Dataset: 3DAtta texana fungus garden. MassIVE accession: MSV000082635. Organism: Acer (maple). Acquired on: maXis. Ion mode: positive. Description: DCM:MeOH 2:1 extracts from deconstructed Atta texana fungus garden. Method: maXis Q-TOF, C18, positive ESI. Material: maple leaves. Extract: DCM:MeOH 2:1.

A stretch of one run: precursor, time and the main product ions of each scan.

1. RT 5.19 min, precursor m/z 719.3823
m/z:
159.1193 181.0861 181.1161 219.1380 285.1979 333.2030 334.2059 335.2169 336.2218 337.2281 339.1823 349.1858 409.1614 409.2504 410.1654 411.1683 498.2489 717.3571
Intensity:
0.02 0.03 0.03 0.03 0.03 0.68 0.13 0.04 0.02 0.05 0.02 0.02 1.00 0.02 0.31 0.08 0.02 0.02

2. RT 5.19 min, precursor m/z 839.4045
m/z:
189.1265 207.1366 261.2182 275.2007 333.2020 334.2003 347.1825 365.2351 409.1546 423.2342 424.2455 425.2481 437.1952 439.1998 479.2404 511.3271 513.3439 529.3446 577.5380 703.2889 837.4224 839.3995
Intensity:
0.09 0.11 0.26 0.17 0.35 0.09 0.17 0.13 0.12 1.00 0.21 0.12 0.20 0.09 0.10 0.09 0.09 0.18 0.11 0.09 0.09 0.56

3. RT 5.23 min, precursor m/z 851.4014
m/z:
153.0203 207.1421 208.1425 281.1744 282.1817 333.2018 397.2270 409.1566 434.1869 465.2359 487.3110 488.3039 489.3086 490.3228 529.3063 541.3093 573.4776 574.4943 627.2590 628.2778 689.3433 851.4055
Intensity:
0.02 0.02 0.01 0.04 0.02 0.02 0.02 0.03 0.02 0.01 0.03 0.06 0.02 0.01 0.01 0.02 0.03 0.01 0.10 0.04 0.03 1.00

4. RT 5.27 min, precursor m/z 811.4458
m/z:
167.1086 205.1190 229.1394 275.1999 291.1940 313.2724 333.1978 349.1851 365.0405 367.1787 423.2402 497.3315 501.2353 501.3282 502.2304 551.2838 552.2949 553.2660 631.2471 649.3828 809.3934 811.4476
Intensity:
0.02 0.02 0.02 0.03 0.02 0.02 0.07 0.02 0.02 0.02 0.02 0.02 0.07 0.02 0.02 0.04 0.03 0.02 0.02 0.02 0.31 1.00

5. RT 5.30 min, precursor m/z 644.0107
m/z:
95.0539 109.1052 128.1184 131.0830 159.1168 167.1065 174.1000 207.1372 213.1446 233.1499 235.1280 303.1239 331.1949 333.2036 334.2083 335.2214 351.1960 457.3300 471.3386 565.2375 583.2460 602.0243
Intensity:
0.04 0.06 0.04 0.05 0.05 0.07 0.04 0.06 0.05 0.04 0.04 0.06 0.06 1.00 0.14 0.17 0.05 0.04 0.04 0.06 0.04 0.07

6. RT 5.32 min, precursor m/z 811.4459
m/z:
105.0726 147.1212 153.0180 193.1277 230.1284 275.1991 317.2967 325.1659 333.2014 428.1280 448.2754 477.2509 501.2333 501.2644 501.3393 551.2831 645.3707 691.2866 713.3757 809.3948 809.5052 811.4432
Intensity:
0.03 0.04 0.03 0.03 0.03 0.03 0.03 0.03 0.04 0.03 0.04 0.03 0.03 0.05 0.03 0.05 0.03 0.04 0.03 0.30 0.03 1.00

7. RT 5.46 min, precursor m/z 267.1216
m/z:
99.0485 106.0730 119.0483 120.0579 121.0286 130.0790 133.1079 138.9852 143.0907 145.0645 166.1011 173.0993 178.1341 185.0678 187.0916 195.0691 204.9983 224.2335 249.1089 251.1298 251.1799 265.1310
Intensity:
0.08 0.10 1.00 0.20 0.08 0.07 0.10 0.08 0.07 0.09 0.07 0.07 0.09 0.07 0.07 0.06 0.06 0.08 0.08 0.09 0.07 0.08

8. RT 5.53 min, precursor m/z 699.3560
m/z:
97.0668 101.0261 135.0837 175.1492 210.1202 243.0780 299.1153 373.1086 387.2691 389.2300 413.1746 485.2063 567.3254 568.3223 625.3171 626.3149 627.3223 628.3011 641.2685 669.2614 697.3504 699.3561
Intensity:
0.08 0.08 0.09 0.09 0.07 0.07 0.07 0.09 0.06 0.16 0.10 0.11 0.12 0.15 0.44 0.13 0.10 0.08 0.07 0.07 0.25 1.00

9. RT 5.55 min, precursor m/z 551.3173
m/z:
107.0860 129.0729 133.1051 149.1282 173.1325 193.0542 193.1187 225.1429 235.1300 269.1708 270.1749 283.1516 284.1510 291.1609 292.1601 335.2572 339.1795 340.1865 491.2999 512.3447 549.2921 551.3196
Intensity:
0.01 0.01 0.01 0.01 0.02 0.01 0.02 0.01 0.04 0.04 0.02 0.33 0.06 0.04 0.02 0.01 0.16 0.02 0.02 0.01 0.03 1.00

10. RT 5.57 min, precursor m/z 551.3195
m/z:
121.1041 149.1312 193.1241 233.1153 235.1322 236.1351 249.1497 250.1570 265.1339 269.1708 283.1517 284.1564 291.1557 292.1677 337.1073 339.1773 340.1843 341.1832 459.1821 461.3662 549.3280 551.3196
Intensity:
0.01 0.01 0.01 0.01 0.03 0.01 0.02 0.01 0.02 0.02 0.26 0.04 0.06 0.01 0.01 0.17 0.02 0.02 0.02 0.01 0.01 1.00

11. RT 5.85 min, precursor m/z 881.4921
m/z:
141.0871 145.1001 161.1357 171.1203 193.1022 195.1155 259.2064 260.2045 281.1779 318.2216 333.2430 378.2462 379.2405 539.3692 557.3712 700.3247 760.3548 820.3845 821.3817 879.4390 879.5079 881.4891
Intensity:
0.21 0.38 0.27 0.25 0.21 0.27 0.46 0.33 0.53 0.43 0.54 0.34 0.20 0.64 0.41 0.25 0.56 1.00 0.54 0.25 0.25 0.27

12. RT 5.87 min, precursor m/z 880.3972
m/z:
149.0955 187.1447 201.1607 236.1544 259.2007 264.1721 275.2070 281.1707 318.2202 335.2567 379.2432 391.1502 435.2666 438.2622 465.1950 537.3003 538.2956 760.3688 820.3706 821.3795 877.5105 880.3965
Intensity:
0.04 0.04 0.04 0.05 0.05 0.04 0.05 0.05 0.07 0.05 0.08 0.05 0.04 0.06 0.05 0.13 0.06 0.07 0.22 0.08 0.08 1.00

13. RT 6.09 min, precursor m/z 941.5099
m/z:
163.1126 267.1581 268.1651 309.1694 313.2713 335.2594 336.2590 507.2629 527.3698 528.3759 545.4125 546.3836 547.3981 556.1985 629.2202 630.2460 631.2234 663.2847 681.3524 682.3538 939.5385 941.5079
Intensity:
0.02 0.08 0.03 0.02 0.02 0.06 0.06 0.02 0.02 0.03 0.02 0.06 0.03 0.05 0.14 0.03 0.02 0.04 0.04 0.04 0.07 1.00

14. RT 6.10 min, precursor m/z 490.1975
m/z:
156.0848 239.1177 302.1304 316.1525 330.1593 344.1396 345.1442 346.1612 359.1667 360.1617 372.1354 374.1848 375.1537 375.1949 387.1574 402.1819 403.1928 415.1512 430.1776 431.1796 434.2055 435.2160
Intensity:
0.05 0.06 0.09 0.07 0.09 0.06 0.05 0.05 0.12 0.06 0.08 1.00 0.05 0.17 0.10 0.32 0.06 0.13 0.51 0.15 0.06 0.05

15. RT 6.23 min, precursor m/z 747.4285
m/z:
133.0987 175.1489 177.0883 187.1488 267.1565 269.1776 277.1778 309.1680 313.2750 317.2046 335.2545 453.2031 454.2121 535.2845 536.2886 573.4810 575.5060 577.5036 581.2487 613.2356 745.4380 747.4280
Intensity:
0.02 0.02 0.02 0.02 0.03 0.02 0.03 0.02 0.06 0.02 0.02 0.13 0.03 0.06 0.02 0.03 0.03 0.04 0.02 0.02 0.03 1.00

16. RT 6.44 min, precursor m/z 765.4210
m/z:
149.0943 163.1148 175.1101 177.1214 193.1213 239.2381 247.2036 249.1449 291.2339 313.2744 380.2426 505.3865 506.3931 507.3986 519.2799 575.4951 576.5110 577.5184 705.4062 745.3900 763.4219 765.4244
Intensity:
0.08 0.08 0.08 0.06 0.33 0.21 0.06 0.07 0.10 0.09 0.13 1.00 0.51 0.12 0.06 0.07 0.07 0.12 0.06 0.07 0.43 0.18

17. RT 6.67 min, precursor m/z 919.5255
m/z:
147.1198 153.0151 167.1087 267.1563 268.1598 269.1667 313.2683 314.2765 315.2841 358.1712 415.3362 503.3767 505.3862 506.3874 507.3957 663.2856 916.5281 916.6095 917.5114 917.5637 917.5893 919.5226
Intensity:
0.01 0.03 0.03 0.06 0.04 0.04 0.05 0.05 0.02 0.02 0.01 0.01 0.02 0.05 0.03 0.04 0.02 0.01 0.05 0.03 0.03 1.00

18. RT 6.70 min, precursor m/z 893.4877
m/z:
131.0827 133.0861 177.1273 239.2362 270.1728 277.2174 281.1644 313.2727 322.1860 335.2570 353.2717 375.2533 475.3038 529.3821 530.3881 615.2556 647.3279 681.3505 722.3655 890.5169 891.4970 893.4861
Intensity:
0.05 0.05 0.04 0.05 0.04 0.04 0.04 0.09 0.04 0.05 0.04 0.05 0.04 0.04 0.07 0.04 0.04 0.08 0.04 0.04 0.13 1.00

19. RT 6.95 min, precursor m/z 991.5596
m/z:
121.1027 159.1196 163.1118 181.1263 189.1193 205.1597 269.1767 275.2012 291.1676 335.2570 336.2645 351.2594 479.3087 513.3534 529.3857 530.3865 639.3957 681.3461 987.5665 988.5520 989.5485 991.5616
Intensity:
0.04 0.03 0.02 0.02 0.03 0.02 0.04 0.03 0.02 0.07 0.06 0.02 0.03 0.05 0.02 0.08 0.03 0.09 0.06 0.04 0.09 1.00

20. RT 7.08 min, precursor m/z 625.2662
m/z:
289.9411 331.9528 393.9720 413.9798 415.9736 455.9872 475.9907 477.2282 477.9908 521.2165 536.2406 540.0069 541.0084 558.0142 608.2628 609.2676 622.0289 623.0316
Intensity:
0.02 0.02 0.05 0.03 0.02 0.03 0.03 0.03 0.06 0.03 0.03 0.15 0.06 0.06 0.04 0.02 1.00 0.35

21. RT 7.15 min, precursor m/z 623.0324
m/z:
287.9460 289.9426 291.9376 311.9479 329.9579 331.9539 351.9622 371.9726 391.9740 393.9698 395.9734 413.9763 415.9715 455.9879 457.9911 475.9920 477.9871 478.9894 540.0058 541.0106 558.0143 623.0317
Intensity:
0.05 0.06 0.05 0.04 0.05 0.11 0.06 0.04 0.04 0.24 0.04 0.12 0.15 0.15 0.04 0.18 0.39 0.04 0.94 0.10 0.29 1.00

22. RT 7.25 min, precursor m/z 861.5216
m/z:
145.0985 147.1152 161.1344 171.1153 189.1254 207.1377 239.2370 281.1747 282.1776 283.1796 313.2728 314.2781 519.4048 520.4059 521.4133 861.5142
Intensity:
0.02 0.05 0.02 0.06 0.05 0.16 0.03 0.72 0.08 0.02 0.64 0.08 1.00 0.30 0.07 0.03

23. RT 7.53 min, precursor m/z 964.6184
m/z:
171.1211 195.1378 255.1584 269.1722 270.1749 275.1996 276.2053 293.1704 313.2729 314.2770 335.2538 349.2363 350.2435 367.2454 467.3693 493.3888 494.3875 507.4052 508.4082 587.4656 588.4659 605.4745
Intensity:
0.07 0.10 0.15 0.45 0.06 0.30 0.08 0.05 1.00 0.31 0.07 0.33 0.10 0.10 0.06 0.18 0.06 0.94 0.34 0.44 0.16 0.14

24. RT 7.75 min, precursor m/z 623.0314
m/z:
331.9570 351.9594 353.9566 371.9620 393.9676 395.9639 413.9750 415.9729 455.9864 457.9834 475.2152 475.9925 477.9893 540.0056 541.0090 558.0197 561.2495 562.2509 563.2565 565.3618 621.2730 623.0307
Intensity:
0.09 0.06 0.05 0.04 0.16 0.04 0.12 0.13 0.17 0.07 0.05 0.20 0.27 0.88 0.11 0.26 0.42 0.16 0.06 0.06 0.29 1.00

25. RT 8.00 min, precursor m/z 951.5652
m/z:
179.1411 209.1520 275.1999 276.2068 313.2746 314.2727 315.2722 349.2424 447.3808 495.3427 521.3530 522.3663 539.3689 540.3768 587.4785 588.4716 589.4714 659.3821 948.6412 949.5528 949.6255 951.5676
Intensity:
0.04 0.03 0.10 0.07 0.08 0.05 0.03 0.04 0.05 0.10 0.04 0.03 0.06 0.04 0.09 0.10 0.04 0.03 0.03 0.04 0.04 1.00

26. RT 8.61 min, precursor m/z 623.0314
m/z:
204.9716 269.9360 289.9393 290.9235 329.9517 331.9549 351.9594 391.9756 393.9700 413.9754 415.9735 416.9532 455.9859 457.9835 475.9945 477.9896 478.9954 540.0059 541.0129 558.0143 559.0215 623.0316
Intensity:
0.04 0.04 0.08 0.05 0.04 0.09 0.09 0.04 0.20 0.17 0.14 0.04 0.23 0.07 0.19 0.34 0.04 0.91 0.08 0.27 0.04 1.00

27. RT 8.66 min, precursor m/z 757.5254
m/z:
109.1011 121.1000 149.1327 161.1321 184.0729 185.0754 261.2202 262.2522 280.2623 283.1149 320.1481 321.1556 335.2573 336.2591 363.2522 449.1500 504.4722 516.4766 517.4805 534.4888 535.4976 696.5368
Intensity:
0.03 0.03 0.03 0.04 1.00 0.04 0.03 0.31 0.03 0.04 0.05 0.03 0.15 0.04 0.03 0.03 0.04 0.07 0.04 0.08 0.03 0.05

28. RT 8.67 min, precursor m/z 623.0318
m/z:
289.9408 290.9242 291.9391 329.9582 331.9525 351.9586 353.9564 373.9637 393.9691 413.9775 415.9709 455.9903 457.9869 475.9906 477.9898 540.0067 541.0084 558.0165 559.0156 623.0310
Intensity:
0.05 0.03 0.05 0.03 0.11 0.06 0.04 0.04 0.18 0.09 0.11 0.10 0.04 0.18 0.28 0.93 0.10 0.33 0.04 1.00

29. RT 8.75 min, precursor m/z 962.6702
m/z:
133.0839 219.1762 227.1263 229.1622 259.1704 415.1790 428.3304 471.2279 472.2468 527.3074 581.2302 582.2416 583.3577 637.3037 638.3091 686.2910 687.2966 693.3586 731.4106 749.4240 960.6474 962.6737
Intensity:
0.06 0.06 0.06 0.06 0.24 0.11 0.06 0.18 0.10 0.26 0.12 0.07 0.09 0.14 0.12 0.09 0.07 0.10 0.08 0.06 0.07 1.00

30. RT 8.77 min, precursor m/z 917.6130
m/z:
153.0871 402.1759 415.1769 416.1759 471.2304 472.2283 527.2965 551.2616 552.2672 552.3091 563.2198 578.2130 581.2303 606.2482 607.2531 608.2590 639.2690 639.3159 885.5494 886.5592 887.5552 915.6345
Intensity:
0.11 0.12 0.34 0.16 0.39 0.12 0.38 0.24 0.20 0.11 0.16 0.11 0.17 1.00 0.91 0.28 0.22 0.11 0.63 0.33 0.19 0.12
